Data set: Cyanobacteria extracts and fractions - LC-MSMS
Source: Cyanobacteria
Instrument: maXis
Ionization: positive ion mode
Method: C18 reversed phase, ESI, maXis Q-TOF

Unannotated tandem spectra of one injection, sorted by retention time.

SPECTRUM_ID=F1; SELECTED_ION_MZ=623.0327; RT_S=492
# mass Abund
289.930 0.05
331.942 0.09
333.941 0.04
351.950 0.08
393.963 0.19
395.958 0.04
413.970 0.11
415.965 0.11
455.984 0.19
457.979 0.05
475.990 0.18
477.985 0.34
540.004 0.90
541.008 0.09
558.015 0.26
623.031 1.00
END

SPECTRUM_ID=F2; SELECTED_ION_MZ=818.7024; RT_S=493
# mass Abund
140.038 0.01
184.866 0.03
284.800 0.04
351.160 0.02
355.057 0.02
357.056 0.03
446.335 0.01
674.602 0.02
675.620 0.02
676.629 0.01
681.593 0.02
762.682 0.01
815.562 0.02
816.679 0.03
818.706 1.00
END

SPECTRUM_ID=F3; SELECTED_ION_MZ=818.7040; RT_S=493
# mass Abund
158.940 0.02
162.881 0.02
184.867 0.03
225.028 0.02
239.080 0.02
284.800 0.03
299.050 0.03
337.219 0.02
355.060 0.04
357.059 0.02
360.014 0.02
417.022 0.02
446.719 0.02
625.422 0.02
675.616 0.04
676.605 0.03
816.607 0.02
816.680 0.02
818.704 1.00
END

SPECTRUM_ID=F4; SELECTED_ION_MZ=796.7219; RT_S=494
# mass Abund
107.055 0.06
135.090 0.06
143.060 0.06
145.077 0.08
161.106 0.07
171.094 0.06
184.866 0.06
185.114 0.06
190.883 0.06
194.984 0.16
252.255 0.11
253.123 0.05
262.238 0.20
263.225 0.15
264.221 0.10
264.248 0.08
280.251 1.00
281.256 0.15
298.261 0.36
299.265 0.16
389.242 0.06
447.295 0.07
481.435 0.09
482.438 0.06
522.462 0.08
540.474 0.43
541.476 0.18
542.473 0.07
625.430 0.11
626.436 0.07
760.716 0.12
778.708 0.14
779.712 0.14
793.530 0.06
793.694 0.12
794.699 0.09
END

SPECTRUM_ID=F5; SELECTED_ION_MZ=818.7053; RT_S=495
# mass Abund
221.095 0.01
264.253 0.01
284.796 0.04
285.801 0.01
286.811 0.02
299.046 0.01
300.045 0.02
344.980 0.02
355.057 0.02
356.059 0.03
410.269 0.02
425.355 0.01
480.874 0.01
674.609 0.02
676.617 0.02
702.627 0.02
815.640 0.01
816.692 0.02
818.703 1.00
END

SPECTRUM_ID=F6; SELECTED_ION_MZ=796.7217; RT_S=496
# mass Abund
105.036 0.09
119.056 0.08
121.069 0.07
131.057 0.08
133.074 0.07
142.914 0.07
157.077 0.11
173.111 0.08
175.109 0.08
185.113 0.08
194.983 0.22
262.234 0.08
263.223 0.19
264.227 0.07
264.257 0.07
268.249 0.11
280.250 1.00
281.249 0.16
298.263 0.53
481.430 0.10
482.439 0.07
522.466 0.17
523.468 0.08
540.475 0.31
541.482 0.16
542.482 0.09
554.365 0.07
625.424 0.12
760.706 0.16
761.708 0.09
778.705 0.23
779.714 0.18
793.632 0.07
793.682 0.14
794.549 0.07
794.691 0.10
END

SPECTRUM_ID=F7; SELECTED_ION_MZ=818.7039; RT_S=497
# mass Abund
81.035 0.02
142.915 0.02
149.019 0.01
284.801 0.02
299.060 0.02
300.048 0.01
312.290 0.01
342.762 0.01
346.776 0.02
352.798 0.01
355.064 0.05
360.024 0.01
619.436 0.01
625.425 0.02
660.469 0.01
675.612 0.02
676.622 0.03
816.233 0.01
816.508 0.01
816.699 0.01
818.703 1.00
END

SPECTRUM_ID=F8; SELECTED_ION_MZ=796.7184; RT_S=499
# mass Abund
95.052 0.09
121.074 0.07
133.073 0.08
135.089 0.07
184.052 0.08
194.979 0.14
215.165 0.07
226.939 0.08
252.252 0.13
252.863 0.07
262.239 0.22
264.224 0.10
264.252 0.10
268.247 0.10
280.251 1.00
281.255 0.25
298.262 0.74
481.436 0.09
482.433 0.09
496.324 0.11
522.462 0.10
523.470 0.15
540.478 0.39
541.471 0.11
593.375 0.09
625.418 0.15
627.537 0.07
719.526 0.08
760.697 0.16
761.713 0.07
762.701 0.08
778.713 0.18
779.705 0.11
780.741 0.08
793.690 0.18
794.690 0.11
END

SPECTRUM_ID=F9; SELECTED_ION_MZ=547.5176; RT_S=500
# mass Abund
95.055 0.02
182.166 0.01
184.867 0.03
210.166 1.00
211.170 0.14
212.168 0.01
227.194 0.21
228.199 0.03
284.803 0.02
512.479 0.01
530.486 0.03
545.402 0.01
547.512 0.02
END

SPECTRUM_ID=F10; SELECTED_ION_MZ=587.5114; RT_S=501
# mass Abund
80.914 0.07
142.914 0.06
184.866 0.26
193.062 0.06
250.162 1.00
251.162 0.12
284.803 0.13
346.782 0.08
558.017 0.15
END

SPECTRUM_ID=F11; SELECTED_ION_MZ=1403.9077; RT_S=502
# mass Abund
1402.910 0.19
1403.908 1.00
END

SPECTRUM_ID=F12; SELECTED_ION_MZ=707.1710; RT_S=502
# mass Abund
73.011 0.01
111.084 0.01
167.032 0.02
184.868 0.02
200.935 0.02
223.048 0.02
224.047 0.02
225.042 0.02
226.935 0.01
252.861 0.01
278.264 0.02
290.271 0.07
291.273 0.02
292.281 0.01
299.053 0.02
300.048 0.02
301.045 0.02
341.013 0.01
355.062 0.05
356.057 0.02
357.058 0.08
358.057 0.02
359.017 0.02
360.026 0.01
361.026 0.03
371.090 0.02
373.089 0.02
374.093 0.02
430.094 0.01
604.362 0.01
668.637 0.01
669.633 0.02
692.653 0.03
693.679 0.01
705.575 0.02
707.171 1.00
END

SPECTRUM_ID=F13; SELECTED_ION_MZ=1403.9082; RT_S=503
# mass Abund
1402.909 0.23
1403.908 1.00
END

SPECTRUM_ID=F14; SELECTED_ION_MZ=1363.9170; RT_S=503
# mass Abund
97.034 0.25
123.052 0.31
129.029 0.23
129.063 0.41
149.107 0.18
159.093 0.20
175.127 0.23
189.106 0.19
191.122 0.22
205.138 0.23
219.156 0.28
223.152 0.36
245.174 0.27
251.112 0.22
263.185 1.00
264.189 0.20
267.218 0.35
289.202 0.23
293.233 0.20
295.123 0.23
295.215 0.30
327.150 0.38
373.264 0.21
405.296 0.27
483.320 0.22
551.375 0.19
563.351 0.19
569.383 0.37
587.396 0.27
595.378 0.22
601.400 0.18
619.423 0.40
627.411 0.30
645.414 0.67
646.425 0.20
677.447 0.44
END

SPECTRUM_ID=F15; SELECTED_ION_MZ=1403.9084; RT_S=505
# mass Abund
1402.909 0.22
1403.907 1.00
END

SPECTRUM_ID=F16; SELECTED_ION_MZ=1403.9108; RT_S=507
# mass Abund
216.903 0.03
219.157 0.02
223.154 0.03
226.935 0.02
706.636 0.02
1102.279 0.02
1401.901 0.02
1403.906 1.00
END

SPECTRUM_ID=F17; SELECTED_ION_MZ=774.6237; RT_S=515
# mass Abund
97.069 0.02
131.060 0.03
142.914 0.06
151.127 0.02
164.896 0.06
184.053 0.08
184.866 0.02
194.981 0.05
262.878 0.07
281.257 0.02
290.128 0.02
298.266 0.05
324.792 0.02
336.921 0.02
390.265 0.02
540.479 0.03
604.563 0.02
605.544 0.04
646.322 0.02
689.618 0.02
706.564 0.04
706.633 1.00
707.637 0.48
708.640 0.13
728.613 0.06
729.563 0.02
771.464 0.03
771.671 0.02
772.462 0.02
772.630 0.02
END

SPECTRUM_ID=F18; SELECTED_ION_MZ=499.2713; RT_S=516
# mass Abund
158.939 0.08
162.884 0.05
184.867 0.18
252.864 0.05
284.802 0.07
302.811 0.04
496.571 0.04
497.270 0.05
497.373 0.15
497.490 0.04
499.271 1.00
END

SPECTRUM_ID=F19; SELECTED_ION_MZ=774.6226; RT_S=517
# mass Abund
80.913 0.02
142.913 0.04
164.897 0.09
184.051 0.03
190.882 0.01
194.980 0.03
210.161 0.03
262.237 0.04
262.871 0.05
280.253 0.03
298.265 0.02
302.809 0.02
436.388 0.01
605.547 0.02
606.551 0.01
688.378 0.01
704.648 0.02
706.635 1.00
707.636 0.46
708.640 0.12
709.651 0.03
728.619 0.04
729.612 0.02
772.473 0.02
END

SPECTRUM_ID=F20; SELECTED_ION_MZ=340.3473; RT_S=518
# mass Abund
74.025 0.03
79.020 0.03
93.038 0.04
102.060 0.11
111.087 0.03
116.078 0.06
135.090 0.03
153.103 0.03
163.126 0.03
228.216 0.03
296.317 0.04
338.328 0.03
340.347 1.00
END

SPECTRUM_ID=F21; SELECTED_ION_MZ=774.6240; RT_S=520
# mass Abund
164.895 0.06
184.050 0.04
194.982 0.02
226.931 0.01
262.243 0.01
262.873 0.04
282.263 0.01
298.263 0.03
355.062 0.02
705.628 0.01
706.634 1.00
707.636 0.42
708.643 0.11
709.643 0.02
719.516 0.02
728.621 0.05
730.625 0.01
771.461 0.02
771.605 0.02
771.714 0.01
772.626 0.01
END

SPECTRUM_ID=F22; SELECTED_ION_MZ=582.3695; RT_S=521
# mass Abund
184.865 0.02
282.263 0.01
284.245 0.05
285.252 0.01
312.278 0.03
327.066 0.18
328.073 0.02
340.308 0.02
397.149 0.31
398.149 0.07
399.165 0.01
467.228 0.43
468.235 0.12
469.229 0.02
537.311 1.00
538.314 0.40
539.318 0.09
540.321 0.01
565.569 0.01
END

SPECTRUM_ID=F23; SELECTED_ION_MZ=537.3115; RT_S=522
# mass Abund
71.050 0.07
184.866 0.13
253.028 0.08
262.235 0.04
264.252 0.05
281.278 0.05
282.264 0.37
283.268 0.15
284.991 0.05
299.289 0.14
309.094 0.17
327.067 1.00
328.070 0.30
329.076 0.06
336.788 0.05
365.162 0.11
397.150 0.75
398.151 0.16
447.213 0.06
448.215 0.05
467.229 0.99
468.233 0.46
499.271 0.27
500.262 0.05
507.267 0.08
534.476 0.06
535.268 0.79
537.310 0.87
END

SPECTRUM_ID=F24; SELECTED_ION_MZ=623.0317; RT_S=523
# mass Abund
250.238 0.05
264.253 0.07
289.930 0.06
331.944 0.09
351.952 0.04
393.962 0.18
395.960 0.04
413.970 0.12
415.967 0.09
455.982 0.14
457.978 0.05
475.990 0.19
477.984 0.30
478.986 0.04
540.004 0.84
541.006 0.11
558.014 0.23
623.031 1.00
END

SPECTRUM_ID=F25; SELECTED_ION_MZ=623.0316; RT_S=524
# mass Abund
125.964 0.04
250.238 0.04
264.254 0.06
289.929 0.05
290.915 0.04
291.924 0.04
331.943 0.07
351.950 0.07
353.948 0.04
393.963 0.18
395.958 0.04
413.969 0.13
415.965 0.10
455.983 0.19
457.978 0.06
475.990 0.18
477.983 0.32
478.982 0.04
540.003 0.81
541.008 0.12
558.014 0.27
623.032 1.00
END

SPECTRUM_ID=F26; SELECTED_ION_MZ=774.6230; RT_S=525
# mass Abund
164.898 0.03
184.052 0.02
194.986 0.01
262.874 0.03
298.256 0.01
355.057 0.01
362.252 0.01
706.634 1.00
707.639 0.46
708.640 0.17
709.645 0.02
728.608 0.02
729.617 0.02
771.460 0.01
771.527 0.01
END

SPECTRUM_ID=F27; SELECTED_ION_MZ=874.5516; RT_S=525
# mass Abund
264.829 0.01
569.454 0.01
616.509 0.01
694.671 0.02
706.634 1.00
707.638 0.52
708.642 0.13
709.640 0.03
END

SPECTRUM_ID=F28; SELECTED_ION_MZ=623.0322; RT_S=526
# mass Abund
250.237 0.05
264.254 0.05
289.930 0.06
331.943 0.11
351.952 0.06
353.949 0.04
393.964 0.20
413.970 0.11
415.966 0.11
455.983 0.14
457.978 0.06
475.987 0.16
477.985 0.32
478.988 0.04
540.004 0.85
541.005 0.09
558.016 0.27
623.031 1.00
END

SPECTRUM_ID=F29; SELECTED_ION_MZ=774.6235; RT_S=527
# mass Abund
142.911 0.02
164.897 0.04
184.054 0.01
194.985 0.01
262.876 0.02
359.021 0.01
539.466 0.01
656.593 0.01
706.634 1.00
707.638 0.51
708.637 0.12
709.633 0.01
719.524 0.01
728.618 0.05
729.622 0.03
771.471 0.01
772.609 0.01
END

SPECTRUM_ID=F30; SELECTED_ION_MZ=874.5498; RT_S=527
# mass Abund
706.636 1.00
707.639 0.54
708.635 0.10
709.643 0.01
END

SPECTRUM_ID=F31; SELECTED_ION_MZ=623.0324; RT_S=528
# mass Abund
250.238 0.04
264.254 0.07
289.930 0.04
291.926 0.04
331.944 0.09
351.950 0.04
393.963 0.13
413.970 0.09
415.966 0.11
455.983 0.13
457.975 0.05
475.989 0.16
477.985 0.33
540.003 0.76
541.004 0.08
558.013 0.28
623.032 1.00
END

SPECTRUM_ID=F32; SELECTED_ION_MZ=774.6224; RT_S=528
# mass Abund
109.073 0.01
164.896 0.03
184.052 0.02
262.232 0.01
262.873 0.02
355.059 0.02
429.095 0.01
706.634 1.00
707.639 0.51
708.642 0.13
709.657 0.02
728.609 0.03
729.624 0.02
771.441 0.01
END

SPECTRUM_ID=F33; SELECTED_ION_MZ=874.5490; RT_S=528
# mass Abund
704.646 0.02
706.633 1.00
707.637 0.48
708.641 0.15
709.645 0.02
END

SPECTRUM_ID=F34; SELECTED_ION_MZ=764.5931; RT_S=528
# mass Abund
80.913 0.12
82.911 0.07
162.882 0.02
262.234 0.02
325.313 0.02
544.324 0.02
593.388 0.02
625.420 0.04
693.461 0.02
703.632 0.02
706.634 1.00
707.640 0.57
708.640 0.13
719.511 0.04
720.529 0.03
761.558 0.20
762.060 0.14
762.569 0.08
763.066 0.03
END

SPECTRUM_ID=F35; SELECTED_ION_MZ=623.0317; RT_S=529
# mass Abund
264.253 0.06
287.934 0.04
289.927 0.04
331.943 0.08
333.938 0.04
351.951 0.07
353.945 0.05
373.956 0.04
393.962 0.19
413.969 0.09
415.965 0.11
455.982 0.14
457.978 0.05
475.989 0.15
477.985 0.27
478.982 0.04
540.004 0.69
541.007 0.07
558.016 0.25
623.032 1.00
END

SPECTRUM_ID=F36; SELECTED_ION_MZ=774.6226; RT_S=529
# mass Abund
128.047 0.01
164.897 0.02
194.985 0.02
223.043 0.02
252.248 0.01
262.876 0.03
264.252 0.01
284.997 0.01
299.045 0.02
339.186 0.01
341.006 0.01
355.066 0.04
356.054 0.01
371.089 0.02
503.112 0.01
658.444 0.01
703.645 0.01
706.636 1.00
707.639 0.52
708.639 0.14
709.639 0.02
728.609 0.04
740.572 0.01
771.561 0.01
772.575 0.01
772.610 0.01
END

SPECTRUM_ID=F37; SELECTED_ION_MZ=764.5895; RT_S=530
# mass Abund
80.912 0.07
82.911 0.02
90.942 0.01
184.864 0.02
216.901 0.02
284.799 0.02
434.393 0.02
625.429 0.02
644.595 0.02
703.647 0.02
706.636 1.00
707.637 0.41
708.641 0.07
719.517 0.03
731.544 0.02
748.625 0.01
761.563 0.09
762.056 0.12
762.564 0.07
END

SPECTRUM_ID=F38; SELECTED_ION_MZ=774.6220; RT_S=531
# mass Abund
107.936 0.01
142.911 0.03
164.901 0.02
194.983 0.03
223.045 0.06
262.240 0.02
262.875 0.03
266.984 0.03
281.037 0.03
284.998 0.07
297.068 0.03
298.073 0.01
299.048 0.09
300.050 0.03
301.051 0.01
330.219 0.01
341.009 0.02
355.062 0.21
356.063 0.04
359.019 0.06
371.093 0.07
373.067 0.02
429.088 0.02
430.078 0.02
445.113 0.02
503.112 0.01
604.558 0.01
658.432 0.02
688.647 0.02
706.633 1.00
707.638 0.51
708.633 0.11
709.647 0.02
728.619 0.02
729.618 0.02
772.643 0.01
END

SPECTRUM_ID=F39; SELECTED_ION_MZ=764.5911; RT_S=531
# mass Abund
80.913 0.04
82.910 0.03
247.053 0.02
694.630 0.02
706.635 1.00
707.640 0.44
708.640 0.16
719.520 0.04
719.594 0.03
720.525 0.04
761.562 0.26
761.641 0.03
762.064 0.14
762.555 0.09
763.063 0.02
END

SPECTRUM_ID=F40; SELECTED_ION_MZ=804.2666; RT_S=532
# mass Abund
142.914 0.76
184.870 0.55
186.102 0.39
265.239 0.35
284.795 0.57
299.054 0.37
342.761 0.36
355.058 0.52
361.049 0.39
378.155 0.35
380.238 0.59
389.241 0.42
409.262 0.70
438.781 0.56
439.267 0.44
467.097 0.67
468.101 0.46
469.094 0.41
505.323 0.43
525.372 0.72
541.123 1.00
542.117 0.70
545.362 0.39
549.251 0.65
563.373 0.41
566.493 0.37
583.407 0.48
631.572 0.39
640.427 0.37
662.607 0.50
670.613 0.76
671.603 0.46
679.448 0.36
732.645 0.44
802.678 0.52
802.719 0.57
END
